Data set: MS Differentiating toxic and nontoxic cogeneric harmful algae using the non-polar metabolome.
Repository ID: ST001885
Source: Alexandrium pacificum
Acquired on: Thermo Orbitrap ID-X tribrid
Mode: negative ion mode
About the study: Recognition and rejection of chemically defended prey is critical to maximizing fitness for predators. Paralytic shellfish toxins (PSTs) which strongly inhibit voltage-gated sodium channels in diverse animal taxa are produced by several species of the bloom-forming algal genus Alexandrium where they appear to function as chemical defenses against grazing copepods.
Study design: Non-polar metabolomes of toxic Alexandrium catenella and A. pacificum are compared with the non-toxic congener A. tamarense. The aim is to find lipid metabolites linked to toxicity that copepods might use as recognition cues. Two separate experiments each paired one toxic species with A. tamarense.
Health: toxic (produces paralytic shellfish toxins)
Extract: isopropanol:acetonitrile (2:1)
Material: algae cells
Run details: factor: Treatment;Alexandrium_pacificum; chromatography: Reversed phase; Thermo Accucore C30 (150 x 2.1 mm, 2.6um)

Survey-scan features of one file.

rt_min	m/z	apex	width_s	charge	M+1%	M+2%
2.42	685.453	2.3e5	4	-	-	-
2.42	651.448	2.1e5	6	-	-	-
2.42	707.546	2.0e5	8	-	-	-
2.42	719.395	2.0e5	3	-	-	-
2.42	908.574	1.8e5	21	-	-	-
2.42	1012.928	8.8e5	6	-	-	-
2.42	883.590	8.2e5	5	1	57	-
2.42	481.333	7.8e5	3	-	-	-
2.42	728.451	7.4e5	3	-	-	-
2.42	609.473	6.8e5	6	1	52	-
2.42	893.538	6.1e5	3	-	-	-
2.42	593.478	5.7e5	6	1	44	-
2.42	609.400	5.5e5	3	-	-	-
2.42	625.504	4.6e5	6	-	-	-
2.42	749.461	4.2e5	3	-	-	-
2.42	637.468	4.2e5	12	-	-	-
2.42	499.365	4.1e5	3	-	-	-
2.42	635.489	3.9e5	4	-	-	-
2.42	552.436	3.8e5	5	-	-	-
2.42	767.441	3.6e5	6	1	78	-
2.42	709.526	3.5e5	10	-	-	-
2.42	679.515	3.3e5	7	-	-	-
2.42	568.429	3.2e5	10	-	-	-
2.42	633.377	2.4e5	4	-	-	-
2.42	821.485	2.4e5	14	-	-	-
2.42	745.393	2.4e5	3	-	-	-
2.42	555.390	2.3e5	6	-	-	-
2.42	733.435	2.1e5	4	-	-	-
2.42	612.492	2.1e5	7	-	-	-
2.42	874.518	2.0e5	2	-	-	-
2.42	655.515	1.8e5	3	-	-	-
2.43	692.552	7.0e5	2	-	-	-
2.43	743.396	5.4e5	6	-	-	-
2.43	911.549	5.2e5	7	1	60	-
2.43	391.262	5.0e5	4	-	-	-
2.43	883.554	4.8e5	4	1	52	-
2.43	653.500	3.9e5	8	-	-	-
2.43	808.522	3.6e5	3	-	-	-
2.43	645.437	3.4e5	4	-	-	-
2.43	1018.547	3.2e5	3	-	-	-
2.43	803.473	2.8e5	8	-	-	-
2.43	835.533	2.5e5	3	-	-	-
2.43	827.564	2.2e5	2	-	-	-
2.43	709.490	1.6e5	3	-	-	-
2.44	377.268	7.3e5	7	-	-	-
2.44	159.975	6.4e5	8	-	-	-
2.44	445.337	5.0e5	6	-	-	-
2.44	455.354	4.8e5	3	-	-	-
2.44	665.406	4.6e5	6	-	-	-
2.44	461.324	3.6e5	3	-	-	-
2.44	842.564	3.6e5	2	-	-	-
2.44	455.211	3.4e5	2	-	-	-
2.44	156.981	3.2e5	7	-	-	-
2.44	438.267	3.1e5	3	-	-	-
2.44	925.476	3.0e5	5	-	-	-
2.44	441.370	1.7e5	2	-	-	-
2.44	617.381	1.6e5	3	-	-	-
2.45	621.377	7.1e5	3	1	39	-
2.45	663.537	6.2e5	2	1	49	-
2.45	665.355	4.2e5	6	-	-	-
2.45	172.830	2.9e5	3	-	-	-
2.45	536.360	2.5e5	2	-	-	-
2.45	475.358	2.2e5	2	-	-	-
2.46	558.310	8.9e5	2	-	-	-
2.46	962.932	8.2e5	6	-	-	-
2.46	703.443	3.9e5	9	-	-	-
2.46	576.354	3.9e5	3	-	-	-
2.46	591.365	3.7e5	3	-	-	-
2.46	825.443	3.5e5	4	-	-	-
2.46	1073.544	2.6e5	3	-	-	-
2.46	1255.871	2.6e5	3	1	78	-
2.46	291.008	1.7e5	6	-	-	-
2.46	679.442	1.4e5	6	-	-	-
2.47	441.203	7.3e5	4	1	28	-
2.47	903.526	4.3e5	3	1	51	-
2.47	905.579	2.6e5	3	1	49	-
2.47	953.047	2.5e5	4	-	-	-
2.47	173.436	1.6e5	3	-	-	-
2.48	405.268	3.7e5	3	-	-	-
2.48	989.486	2.2e5	4	-	-	-
2.49	948.585	6.2e5	6	1	61	-
2.49	755.470	4.2e5	3	1	45	-
2.49	932.590	3.8e5	7	1	66	-
2.49	842.423	3.6e5	3	-	-	-
2.49	842.527	3.2e5	4	1	46	-
2.49	848.553	3.2e5	7	-	-	-
2.49	622.372	2.8e5	3	-	-	-
2.49	778.496	2.5e5	3	-	-	-
2.49	825.548	2.5e5	4	-	-	-
2.49	1665.958	1.9e5	14	-	-	-
2.49	396.218	1.5e5	3	-	-	-
2.50	701.402	8.7e5	4	1	58	-
2.50	631.396	7.5e5	3	1	48	-
2.50	808.477	6.0e5	3	1	47	36
2.50	654.377	3.6e5	4	-	-	-
2.50	485.349	3.3e5	4	-	-	-
2.50	845.472	2.7e5	4	-	-	-
2.50	899.517	2.7e5	5	1	68	-
2.50	409.273	1.9e5	4	-	-	-
2.50	857.575	1.6e5	3	-	-	-
2.51	742.444	4.0e5	3	1	55	-
2.51	744.454	3.6e5	4	-	-	-
2.51	311.259	3.6e5	4	-	-	-
2.51	913.601	2.6e5	5	1	70	-
2.51	513.381	2.5e5	6	-	-	-
2.51	721.453	2.1e5	4	-	-	-
2.51	666.495	1.6e5	5	-	-	-
2.51	437.023	1.6e5	3	-	-	-
2.51	749.484	1.4e5	8	-	-	-
2.52	403.264	7.5e5	3	1	31	-
2.52	564.354	7.0e5	5	1	31	-
2.52	1062.926	5.6e5	6	1	26	-
2.52	667.421	3.6e5	7	1	53	-
2.52	772.477	3.5e5	7	-	-	-
2.52	789.493	2.8e5	4	1	53	-
2.52	431.338	2.5e5	3	-	-	-
2.52	482.349	2.1e5	3	-	-	-
2.52	429.322	1.8e5	6	-	-	-
2.52	421.309	1.7e5	3	-	-	-
2.52	849.557	1.7e5	7	-	-	-
2.52	525.254	1.7e5	2	-	-	-
2.52	883.522	1.5e5	3	-	-	-
2.52	323.013	1.4e5	11	-	-	-
2.52	341.004	1.4e5	7	-	-	-
2.52	550.457	1.4e5	14	-	-	-
2.52	276.992	1.3e5	4	-	-	-
2.52	522.426	1.3e5	6	-	-	-
2.53	657.354	6.1e5	3	1	29	-
2.53	527.339	5.3e5	3	1	45	-
2.53	517.310	4.1e5	3	-	-	-
2.53	518.327	3.7e5	3	-	-	-
2.53	881.636	3.2e5	7	1	48	-
2.53	537.323	3.1e5	3	1	49	-
2.53	632.302	2.7e5	3	-	-	-
2.53	409.369	2.5e5	6	-	-	-
2.53	832.558	2.4e5	5	-	-	-
2.53	653.536	2.2e5	33	-	-	-
2.53	995.192	2.2e5	3	-	-	-
2.53	661.435	2.0e5	4	-	-	-
2.53	508.298	1.9e5	3	-	-	-
2.53	778.457	1.9e5	6	1	64	-
2.53	898.606	1.8e5	2	-	-	-
2.53	192.989	1.6e5	7	-	-	-
2.53	468.415	1.6e5	7	-	-	-
2.53	524.478	1.4e5	6	-	-	-
2.53	735.451	7.3e5	3	1	52	-
2.53	521.328	6.1e5	4	1	38	-
2.53	772.454	4.8e5	4	1	64	-
2.53	488.266	4.0e5	4	-	-	-
2.53	667.515	2.4e5	15	1	37	-
2.53	546.345	2.0e5	3	-	-	-
2.53	432.333	1.8e5	4	-	-	-
2.53	555.329	1.7e5	3	-	-	-
2.53	405.017	1.5e5	12	-	-	-
2.53	669.376	1.4e5	4	-	-	-
2.53	373.010	1.4e5	15	-	-	-
2.54	951.553	7.7e5	3	1	56	64
2.54	961.582	4.2e5	3	1	72	-
2.54	671.391	4.0e5	4	1	39	-
2.54	865.543	3.9e5	7	1	50	-
2.54	772.500	3.5e5	3	-	-	-
2.54	1029.569	2.8e5	4	1	48	-
2.54	1137.586	2.6e5	3	1	50	-
2.54	535.402	2.2e5	4	-	-	-
2.54	892.580	1.8e5	9	-	-	-
2.54	978.572	1.7e5	3	-	-	-
2.54	683.370	1.6e5	3	-	-	-
2.55	1075.559	6.9e5	4	1	60	36
2.55	655.442	6.4e5	4	1	47	-
2.55	299.099	3.5e5	13	-	-	-
2.55	259.002	1.6e5	9	-	-	-
2.56	742.467	7.1e5	7	1	42	-
2.56	479.411	6.6e5	10	1	40	-
2.56	681.458	5.0e5	10	1	44	-
2.56	949.517	4.8e5	3	-	-	-
2.56	491.411	3.7e5	5	-	-	-
2.56	855.595	3.3e5	3	1	55	-
2.56	327.254	2.5e5	3	-	-	-
2.56	684.451	2.5e5	4	1	45	-
2.56	675.424	2.4e5	7	-	-	-
2.56	707.474	2.2e5	10	1	57	-
2.56	729.458	1.6e5	6	-	-	-
2.56	879.559	1.6e5	3	-	-	-
2.56	577.395	1.5e5	3	-	-	-
2.57	683.474	5.9e5	9	1	37	-
2.57	609.400	4.3e5	4	1	26	-
2.57	521.459	3.4e5	8	1	38	-
2.57	961.517	3.1e5	3	1	44	-
2.57	830.564	2.6e5	3	1	50	-
2.57	433.273	2.6e5	6	-	-	-
2.57	629.380	2.5e5	7	-	-	-
2.57	613.385	2.2e5	4	-	-	-
2.57	679.442	1.9e5	7	-	-	-
2.57	823.569	1.7e5	2	-	-	-
2.57	577.410	1.6e5	7	-	-	-
2.57	783.436	1.5e5	3	-	-	-
2.57	685.509	1.5e5	5	-	-	-
2.58	693.452	6.7e5	3	1	45	-
2.58	709.432	5.3e5	6	1	52	-
2.58	876.585	2.5e5	7	-	-	-
